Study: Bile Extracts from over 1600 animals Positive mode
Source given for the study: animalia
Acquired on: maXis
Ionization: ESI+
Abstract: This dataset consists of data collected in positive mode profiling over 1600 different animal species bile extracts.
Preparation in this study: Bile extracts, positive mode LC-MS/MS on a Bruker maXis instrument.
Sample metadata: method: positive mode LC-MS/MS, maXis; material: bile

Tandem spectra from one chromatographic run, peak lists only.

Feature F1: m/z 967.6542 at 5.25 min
383.3300 6
397.3091 17
398.3116 4
399.3221 2
401.3404 41
402.3437 11
415.3192 100
416.3236 31
417.3324 13
418.3374 3
419.3506 3
463.2863 29
464.2894 10
465.2830 2
481.2961 82
482.2998 23
483.3018 7

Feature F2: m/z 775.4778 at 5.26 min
184.0763 5
383.3297 5
401.3398 79
402.3426 23
403.3505 4
417.3394 12
418.3429 3
419.3487 7
420.3536 2
463.2861 27
464.2896 8
481.2965 100
482.2990 30
483.2995 10
484.2965 3

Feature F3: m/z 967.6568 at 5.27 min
289.2161 3
303.2309 2
355.1970 2
383.3291 5
397.3096 18
398.3120 5
401.3403 54
402.3431 16
403.3467 2
415.3195 100
416.3234 29
417.3295 12
418.3347 2
419.3503 3
463.2875 26
464.2907 8
465.2838 2
481.2967 68
482.3004 22
483.2995 5

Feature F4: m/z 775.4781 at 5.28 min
184.0761 3
383.3325 4
401.3399 91
402.3441 27
403.3446 5
417.3376 6
419.3513 8
420.3555 2
463.2868 22
464.2897 7
465.2932 3
481.2962 100
482.3015 29
483.3024 8
484.2994 2

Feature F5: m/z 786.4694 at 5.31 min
184.0774 19
383.3326 4
401.3382 63
402.3427 23
403.3462 5
417.3354 15
419.3461 12
420.3500 4
441.3333 12
442.3321 4
457.3271 5
459.3423 100
460.3456 34
461.3444 7
463.2865 19
464.2893 6
481.2958 82
482.2964 26
483.2955 9
497.2906 4
539.3022 20
540.3048 9

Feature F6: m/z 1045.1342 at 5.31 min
401.3416 50
402.3410 14
417.3363 22
419.3479 19
420.3582 8
441.3295 5
454.3829 7
459.3445 37
460.3429 10
463.2893 11
481.2952 100
482.2970 31
483.3055 9
497.2982 7
534.3501 13
539.2999 46
540.3005 13
951.6622 5
953.6627 6
954.6789 8
975.6612 13
976.6666 7

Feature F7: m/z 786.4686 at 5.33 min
184.0769 24
383.3308 4
399.3312 4
401.3399 74
402.3469 21
403.3495 5
417.3319 14
418.3422 4
419.3476 10
441.3257 11
442.3368 6
457.3407 3
459.3423 100
460.3442 26
461.3554 7
463.2882 14
464.2839 5
481.2975 72
482.2984 21
483.2987 7
539.2991 19
540.2896 6

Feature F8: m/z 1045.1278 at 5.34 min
383.3300 6
401.3370 45
402.3456 11
417.3312 25
419.3524 28
441.3369 6
454.3845 8
459.3428 46
460.3412 9
463.2856 10
481.2953 100
482.2986 32
483.2696 5
483.3015 11
497.2903 11
534.3464 16
539.2991 40
540.3067 13
935.6757 6
953.6895 10
975.6750 14
976.6561 5

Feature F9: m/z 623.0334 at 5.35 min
287.9494 5
289.9429 7
290.9290 5
329.9580 5
331.9534 13
351.9615 9
352.9438 4
353.9573 6
373.9632 5
393.9691 23
395.9644 4
413.9758 15
415.9712 13
455.9882 18
457.9833 6
475.9937 24
477.9906 38
478.9821 5
540.0053 100
541.0092 13
558.0170 36
623.0325 97

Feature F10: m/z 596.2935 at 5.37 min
459.3400 4
537.2151 3
537.2601 8
555.1877 5
555.2680 39
556.2760 11
557.2701 4
573.1289 3
573.2757 100
574.2727 29
575.2772 10
591.2859 13
592.2885 4
596.2951 3

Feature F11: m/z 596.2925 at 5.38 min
457.3040 3
459.3507 4
519.2223 3
519.2599 4
537.1934 2
537.2534 9
555.2653 41
556.2700 17
557.2061 4
557.2658 4
573.1456 6
573.2760 100
574.1848 3
574.2786 33
575.2786 11
576.2737 2
591.2173 4
591.2900 15
592.2811 4
593.2573 2
593.3002 3
594.2888 2

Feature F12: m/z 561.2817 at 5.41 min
95.0948 2
107.0889 2
142.9420 48
144.9398 2
149.1415 2
160.9534 3
165.0732 2
165.1693 1
175.1423 2
175.1597 2
219.1319 1
245.0525 3
253.1974 2
255.2151 1
401.3414 1
440.3169 2
459.3336 1
462.3480 1
463.3217 1
544.3035 1
559.2518 4
561.2823 100

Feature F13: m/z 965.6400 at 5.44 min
287.2047 5
313.2146 5
377.2859 8
378.2929 5
383.3299 11
395.2937 50
396.2939 14
397.3038 9
401.3389 100
402.3423 28
413.3038 36
414.3091 7
415.3161 10
417.3277 8
419.3517 8
431.3146 28
432.3195 7
463.2847 26
464.2864 7
481.2982 82
482.2976 23
483.2997 8

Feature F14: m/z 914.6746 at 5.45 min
251.1779 4
287.2003 7
313.2171 11
377.2874 16
378.2844 5
395.2936 100
396.2954 34
397.3056 8
413.2343 3
413.3040 54
414.3097 17
415.3148 9
429.3045 3
431.3132 80
432.3173 18
433.3165 3
449.3174 3
466.3521 60
467.3553 21
468.3617 5
469.2978 3
471.3040 21

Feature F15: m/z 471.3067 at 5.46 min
95.0778 2
109.0770 2
111.1031 2
113.1303 2
125.0654 2
137.1024 2
144.0932 2
157.0724 2
173.1358 2
184.0711 3
187.1502 2
191.1306 2
203.1474 2
213.1497 3
215.1239 2
289.2098 2
365.2753 2
397.2171 2
397.2913 3
469.2705 4
469.2978 7
471.3099 100

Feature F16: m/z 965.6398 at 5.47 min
313.2196 9
377.2889 8
383.3404 12
395.2918 37
397.3123 12
401.3415 100
402.3453 30
411.2927 13
413.3018 44
414.3107 11
415.3179 25
417.3289 18
431.3167 53
432.2979 12
432.3248 15
449.3239 19
463.2825 20
481.2975 67
482.3047 24
483.2812 8
515.3541 9
517.3500 16

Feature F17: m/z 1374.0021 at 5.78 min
398.3057 2
415.3231 12
416.3072 5
417.3096 2
468.3637 20
469.3703 13
470.3660 2
471.3121 11
473.3217 100
474.3256 31
475.3280 7
476.2919 2
901.6652 2
923.6689 14
924.6574 6
925.6795 4

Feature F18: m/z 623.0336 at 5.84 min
269.9379 8
287.9493 5
289.9441 7
329.9561 5
331.9548 13
333.9470 6
351.9604 12
353.9583 6
373.9688 6
393.9708 24
413.9767 16
415.9699 17
455.9907 19
457.9777 6
457.9917 6
475.9922 26
477.9892 40
478.9839 5
540.0057 100
541.0056 11
558.0156 33
623.0341 93

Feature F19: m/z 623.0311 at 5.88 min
269.9394 7
289.9424 5
291.9402 6
329.9561 6
331.9488 9
333.9518 6
351.9580 10
353.9599 6
373.9677 5
393.9694 23
395.9622 7
413.9743 12
415.9717 14
455.9879 18
457.9834 7
475.9958 23
477.9934 35
478.9842 5
540.0074 98
541.0088 13
558.0170 32
623.0300 100

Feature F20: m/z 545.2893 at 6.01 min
104.0905 2
124.9839 2
142.9431 100
143.9450 3
144.9171 2
146.9890 2
160.9508 4
184.0771 4
485.1909 3
485.2593 8
486.2704 3
543.2665 3
545.2881 94

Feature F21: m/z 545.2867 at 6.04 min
95.0813 2
107.0933 2
109.1051 3
136.0576 2
142.9436 76
144.9474 3
146.9879 7
183.9633 2
184.0722 2
197.0981 2
203.1024 2
220.0673 2
255.9765 2
339.2722 3
441.2266 2
485.1721 2
485.2176 3
485.2599 9
486.2566 2
487.2731 2
543.2656 5
545.2862 100

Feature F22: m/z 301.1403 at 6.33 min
154.9486 46
184.0736 43
213.0186 41
215.0312 35
229.0004 59
235.0681 57
245.0781 80
253.0720 85
271.0691 100
284.0261 41
297.0642 36
299.1826 35

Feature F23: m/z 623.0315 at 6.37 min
267.9429 5
269.9344 5
274.9361 5
287.9476 7
289.9397 8
290.9300 5
327.0722 7
331.9540 16
333.9512 5
351.9574 11
373.9674 6
393.9706 31
413.9697 15
415.9753 14
455.9859 25
457.9866 6
475.9911 32
477.9893 41
540.0050 100
541.0060 15
558.0133 34
623.0305 100

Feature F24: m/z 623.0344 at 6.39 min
125.9972 5
269.9422 5
287.9482 6
289.9451 8
311.9493 6
329.9579 6
331.9562 13
349.9615 5
351.9602 13
371.9645 5
393.9716 21
413.9766 15
415.9753 17
455.9882 19
475.9956 30
477.9066 7
477.9898 36
478.9937 7
540.0053 100
541.0090 14
558.0200 30
623.0314 86

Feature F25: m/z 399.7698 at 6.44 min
110.1135 6
145.0987 6
146.9684 10
159.1278 9
163.0203 16
184.0717 20
223.1217 6
236.2216 7
239.2379 9
250.2530 6
313.2078 8
314.2378 7
321.1934 12
321.2172 10
331.2196 22
332.2231 6
337.1883 20
339.2219 100
340.2231 24
347.9960 6
357.2174 25
358.2187 9

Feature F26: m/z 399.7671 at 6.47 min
157.1046 6
163.0218 14
177.1600 10
181.0288 10
184.0714 16
224.1108 7
244.2219 5
253.1981 7
258.2351 5
265.2372 8
311.2980 6
313.2072 11
319.1924 7
321.1857 9
331.2156 28
337.2006 7
339.2233 100
340.2220 23
341.2119 5
357.2259 36
362.1972 6
362.2336 6

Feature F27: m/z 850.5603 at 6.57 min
124.9997 4
145.1181 4
146.9857 34
165.0016 4
184.0303 3
184.0753 100
185.0781 7
467.2482 5
504.3479 9
552.3769 5
577.5054 6
599.3933 5
599.5012 18
600.4861 10
723.4758 16
724.4563 5
725.4990 4
780.5492 4
782.5610 27
783.5690 13
784.5771 5
785.5665 4

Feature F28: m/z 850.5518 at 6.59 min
146.9870 36
147.9878 7
164.9887 4
184.0446 8
184.0752 100
506.3629 4
577.5046 9
577.5348 10
578.5132 6
599.4251 5
599.4888 14
673.5142 4
721.4745 5
722.4645 4
723.4914 25
724.5026 7
725.4904 5
735.5004 5
780.5393 5
782.5624 35
783.4341 5
783.5536 13

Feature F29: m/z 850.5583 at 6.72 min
146.9850 63
147.9895 6
164.9962 6
184.0761 100
185.0721 7
265.2534 6
467.2686 7
490.3300 5
577.4731 7
577.5123 19
599.3935 6
599.4528 10
599.5048 23
600.5063 9
723.4031 6
723.4838 30
724.4830 22
725.5142 6
782.3792 6
782.4467 6
782.5648 56
783.5735 19

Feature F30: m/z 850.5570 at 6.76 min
146.9852 34
164.9901 5
184.0766 100
185.0809 9
247.2429 4
478.3378 5
504.3513 5
505.3517 6
577.4891 6
577.5287 10
578.5094 4
597.4979 4
599.5002 23
600.4485 4
600.4941 6
723.3790 5
723.4948 30
724.4645 8
782.5607 43
783.4479 5
783.5662 21
784.5615 4

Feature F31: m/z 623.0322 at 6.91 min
269.9402 6
287.9497 8
289.9461 10
290.9379 6
309.9574 5
329.9591 5
331.9523 10
351.9593 10
393.9688 32
395.9616 6
413.9797 19
415.9732 21
455.9874 19
475.9903 22
477.9890 43
478.9665 6
494.0065 5
540.0048 100
541.0100 12
558.0137 35
559.0235 6
623.0336 90

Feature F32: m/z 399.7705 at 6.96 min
125.0057 6
163.0173 13
184.0773 25
216.9790 4
261.1412 5
297.1309 3
313.2111 7
321.1860 9
323.2035 3
329.1895 3
331.2144 24
337.1683 6
337.2040 6
339.2192 100
340.2210 19
343.1739 4
349.2221 4
355.2203 4
357.2325 39
358.2315 11
360.2363 3
362.2399 5

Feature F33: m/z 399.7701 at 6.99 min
135.1253 4
147.1161 4
163.0139 11
181.0269 10
184.0844 6
184.1297 4
193.1451 4
216.9839 5
258.0450 4
313.2184 8
321.2084 12
331.2173 17
332.2083 5
335.1982 4
337.2146 4
338.2121 4
339.2219 100
340.2273 17
354.2236 4
357.2285 37
358.2385 14
380.2465 4

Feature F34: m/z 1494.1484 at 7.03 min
184.0403 9
184.0751 100
185.0726 6
198.0955 3
730.5573 6
732.5002 7
732.5562 19
733.5598 13
734.5654 25
735.4207 3
735.5706 11
746.5737 4
760.5799 40
761.5882 24
762.5974 13
782.5693 16
783.5515 6
784.5698 3
833.5764 4
1492.1144 15
1492.1815 14
1494.1644 29

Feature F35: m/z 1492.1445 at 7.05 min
184.0206 4
184.0769 100
185.0824 6
198.0965 3
732.5574 23
733.5423 10
734.5249 10
734.5770 19
735.5299 3
735.5718 11
746.5169 3
746.5911 5
747.5995 5
748.5696 3
760.5864 36
761.5961 14
782.4838 3
782.5627 19
783.5463 9
784.5761 3
1490.1917 3
1492.1385 14

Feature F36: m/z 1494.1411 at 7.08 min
184.0763 100
185.0749 5
724.5014 3
730.5423 4
732.4551 5
732.5476 18
733.5535 11
734.4407 3
734.5656 18
735.5688 9
746.5584 7
760.5169 11
760.5880 42
761.5912 28
762.5907 4
775.6268 3
782.5051 4
782.5792 18
783.5547 7
1492.0249 5
1492.1504 18
1494.1605 16

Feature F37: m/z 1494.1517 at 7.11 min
184.0763 100
185.0827 5
198.0963 5
732.5564 27
733.5475 13
734.4415 4
734.5720 31
735.5460 8
746.5508 7
747.5684 4
748.5812 4
760.5812 50
761.4612 4
761.5877 22
762.5581 8
762.5954 9
782.5687 10
783.5401 5
784.5807 5
1491.1527 4
1492.1498 23
1494.1611 19

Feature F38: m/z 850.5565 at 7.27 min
146.9852 56
184.0753 100
185.0840 5
467.2485 4
526.3182 5
577.5195 14
578.4934 4
578.5386 5
597.4597 4
599.3747 4
599.4348 5
599.5012 24
600.4979 9
723.4030 4
723.4890 32
724.4556 6
724.5002 9
725.5118 6
782.5667 66
783.4666 4
783.5689 39
784.5455 7

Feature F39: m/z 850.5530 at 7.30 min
95.0899 4
146.9860 49
184.0760 100
185.0807 6
265.2507 5
467.2502 4
468.2520 4
577.5172 21
578.4495 3
578.4825 4
578.5204 6
579.5315 4
599.4967 27
600.5038 14
723.4079 6
723.4918 50
724.4996 15
725.5134 3
781.5585 4
782.5681 69
783.5762 28
784.5759 9

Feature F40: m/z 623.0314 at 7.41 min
285.9552 6
289.9522 9
290.9278 9
311.9547 6
329.9547 7
331.9553 10
333.9463 9
349.9695 7
351.9529 7
353.9518 10
373.9630 10
393.9707 30
413.9758 12
415.9736 16
455.9852 19
457.9819 9
475.9919 25
477.9916 36
540.0030 100
541.0046 12
558.0123 26
623.0334 82

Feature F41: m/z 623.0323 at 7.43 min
204.9709 5
287.9483 8
289.9400 9
308.9382 5
331.9531 13
351.9675 7
353.9561 8
373.9639 5
393.9702 34
413.9455 6
413.9789 16
415.9730 18
455.9813 14
475.9839 24
477.9890 45
478.9868 9
539.8512 6
540.0063 86
540.9774 10
541.0107 10
558.0208 36
623.0331 100

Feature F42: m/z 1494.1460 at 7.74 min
184.0766 100
185.0822 8
186.0805 3
198.0934 3
732.5543 32
733.5385 12
734.4461 4
734.5663 21
735.4724 2
735.5567 10
746.5590 8
748.5816 4
760.4647 7
760.5846 56
761.5913 14
762.5709 6
762.6226 4
774.6190 3
782.5545 8
1491.9789 5
1492.1471 21
1494.1505 21

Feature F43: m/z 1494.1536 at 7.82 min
184.0762 100
185.0842 6
730.5588 6
732.5571 22
733.5490 14
734.5621 27
735.5482 10
736.5707 3
746.5710 5
747.6372 2
758.5679 4
760.5850 54
761.4709 4
761.6014 24
762.5446 3
762.5997 11
774.5873 2
782.4832 2
782.5673 8
783.5648 4
1492.1227 21
1494.1466 16

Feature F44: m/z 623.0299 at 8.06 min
204.9772 7
269.9463 9
289.9441 8
290.9269 7
331.9521 16
333.9502 9
351.9550 9
352.9402 7
393.9753 27
395.9716 7
413.9763 14
415.9700 10
455.9447 10
455.9842 16
457.9792 7
475.9998 22
477.9846 47
540.0065 100
540.9863 9
541.0174 11
558.0165 35
623.0344 100

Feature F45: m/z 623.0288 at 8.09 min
125.9966 16
269.9380 8
287.9462 11
289.9452 12
309.9524 8
329.9519 10
331.9535 14
349.9681 9
351.9583 15
352.9489 8
353.9589 8
393.9683 29
413.9633 8
415.9762 17
455.9868 31
475.9937 41
477.9907 61
478.9795 9
540.0026 100
541.0037 17
558.0148 39
623.0341 75

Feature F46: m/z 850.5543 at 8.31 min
146.9852 82
184.0753 100
185.0543 4
185.0791 9
467.2585 3
577.5228 14
578.5248 9
599.5042 31
600.5032 22
665.5430 4
723.4908 41
724.4948 20
725.4708 5
725.5106 6
782.3781 4
782.4301 4
782.5682 85
783.3969 3
783.4704 4
783.5750 29
784.4827 4
784.5803 8

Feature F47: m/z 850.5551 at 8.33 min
146.9858 70
184.0758 100
185.0845 4
196.0752 3
265.2458 3
467.2623 4
577.4422 6
577.5206 18
578.5186 5
599.5018 40
600.4337 4
600.5016 18
601.5038 5
723.4894 44
724.4996 23
725.4885 7
782.3392 3
782.3928 5
782.5659 83
783.5715 33
784.5683 12
790.4756 4

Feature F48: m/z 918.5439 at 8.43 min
113.0986 6
146.9871 76
164.9975 9
184.0788 12
206.0015 6
239.2384 6
265.2465 6
577.5139 16
599.5049 47
600.3224 7
600.4741 9
600.5107 14
723.4254 13
723.5017 40
724.4262 11
724.5030 19
782.4634 22
782.5627 100
783.4779 12
783.5673 48
784.5748 11
858.5764 7

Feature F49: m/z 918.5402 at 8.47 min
146.9562 6
146.9843 74
164.9977 8
184.0795 7
239.2426 5
324.9944 7
526.3309 7
577.5092 20
578.4955 4
578.5312 8
599.5052 28
600.5071 14
723.4984 30
724.4878 27
725.5021 4
780.5535 5
782.3773 8
782.5670 100
783.4995 10
783.5589 45
784.5787 18
862.5546 5

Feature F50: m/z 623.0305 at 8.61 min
125.9936 8
289.9407 9
311.9469 8
331.9484 11
351.9543 12
353.9487 11
354.9385 8
393.9679 24
395.9676 16
413.9706 17
415.9694 20
455.9634 23
457.9865 9
475.9917 40
476.9948 10
477.9845 38
539.8914 8
540.0081 100
541.0145 12
558.0139 39
559.0122 11
623.0328 92

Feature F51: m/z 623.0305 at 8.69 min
125.9960 6
290.9217 6
309.9585 7
329.9634 7
331.9560 9
332.9539 6
351.9566 15
353.9599 8
391.9704 6
393.9690 20
413.9705 10
415.9791 12
455.9945 14
475.9488 7
475.9995 22
477.9909 32
478.9911 7
539.8898 8
540.0063 68
541.0036 13
558.0107 28
623.0372 100

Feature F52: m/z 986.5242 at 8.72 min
146.9564 5
146.9837 36
184.0745 8
467.2503 6
577.5270 11
578.5291 7
599.4192 6
599.5008 25
600.5081 6
601.4871 7
723.3913 8
723.4946 34
724.3836 5
724.5079 18
725.5229 5
782.3959 9
782.5725 100
783.5674 55
784.4548 6
784.5026 7
784.5691 19
850.5582 14

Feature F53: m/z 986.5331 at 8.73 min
146.9649 13
146.9857 48
147.9826 4
184.0717 5
577.5236 7
599.3904 6
599.4913 24
600.5117 11
601.4396 5
601.5007 6
723.4980 45
724.3923 8
724.4776 25
749.4962 5
782.3421 7
782.5700 100
783.4745 10
783.5732 52
784.5748 13
785.5792 5
808.5704 4
850.5207 7

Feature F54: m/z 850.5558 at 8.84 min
146.9859 96
164.9955 5
184.0759 75
185.0805 6
265.2546 5
467.2352 3
577.5167 22
578.5128 11
599.3674 3
599.4997 46
600.4998 17
664.5081 4
723.3159 3
723.3651 7
723.4921 62
724.4926 25
725.4862 5
782.5659 100
783.5680 57
784.5778 20
785.5790 3
848.5919 4

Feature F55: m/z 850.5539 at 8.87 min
146.9844 75
147.9865 3
164.9959 5
184.0767 82
185.0816 5
467.2522 5
577.5185 24
578.5174 6
579.5034 4
599.5010 49
600.5046 23
601.5026 3
723.3856 7
723.4918 56
724.3997 3
724.4938 21
725.4810 5
780.5443 3
782.4207 5
782.5642 100
783.5701 50
784.5736 11

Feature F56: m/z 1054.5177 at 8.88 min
146.9907 17
184.0789 4
226.9536 5
599.5035 17
600.5119 4
723.4269 6
723.4987 30
724.4745 9
780.5639 7
782.5671 100
783.5146 22
783.5626 51
784.5535 9
785.5544 6
799.5270 5
808.5687 7
809.6047 6
822.5058 5
832.5861 4
850.4930 5
850.5595 14
858.6052 4

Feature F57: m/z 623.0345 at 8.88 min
100.0050 8
245.9390 10
331.9335 11
333.9543 12
340.3519 7
351.8982 7
371.9686 8
393.9131 7
393.9694 16
413.9749 16
415.9659 21
455.9943 23
457.9540 8
457.9821 9
475.9457 9
475.9954 29
477.9892 42
478.9783 9
539.9323 10
540.0090 100
558.0135 35
623.0330 87

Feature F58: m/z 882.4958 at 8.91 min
146.9844 25
184.0302 4
184.0737 4
246.8966 4
305.9817 100
306.9412 4
306.9827 16
307.9834 7
363.0545 4
554.3834 4
577.5220 9
599.5051 9
605.5566 5
723.5086 7
751.5213 6
757.5175 6
782.4622 4
782.5376 12
782.5807 14
783.5837 8
812.5718 7
863.6083 7

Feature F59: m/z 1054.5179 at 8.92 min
146.9841 31
184.0770 8
305.9767 5
578.5306 5
599.4794 9
600.4968 9
723.3912 6
723.4577 13
723.5101 16
724.4157 5
724.4886 13
725.5049 4
782.5701 100
783.4316 4
783.5723 42
784.5485 8
784.5865 7
808.5833 6
809.6003 9
850.5482 10
851.5763 6
859.6202 5

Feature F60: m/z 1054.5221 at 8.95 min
146.9850 22
184.1773 4
226.0065 6
577.5217 5
599.4916 10
600.5073 7
723.4299 7
723.4862 27
724.4788 10
725.4852 5
754.4916 4
782.3557 10
782.5667 100
783.4376 6
783.4901 11
783.5768 52
784.5378 9
784.5709 9
808.5844 16
850.5620 5
852.5785 4
860.6112 5
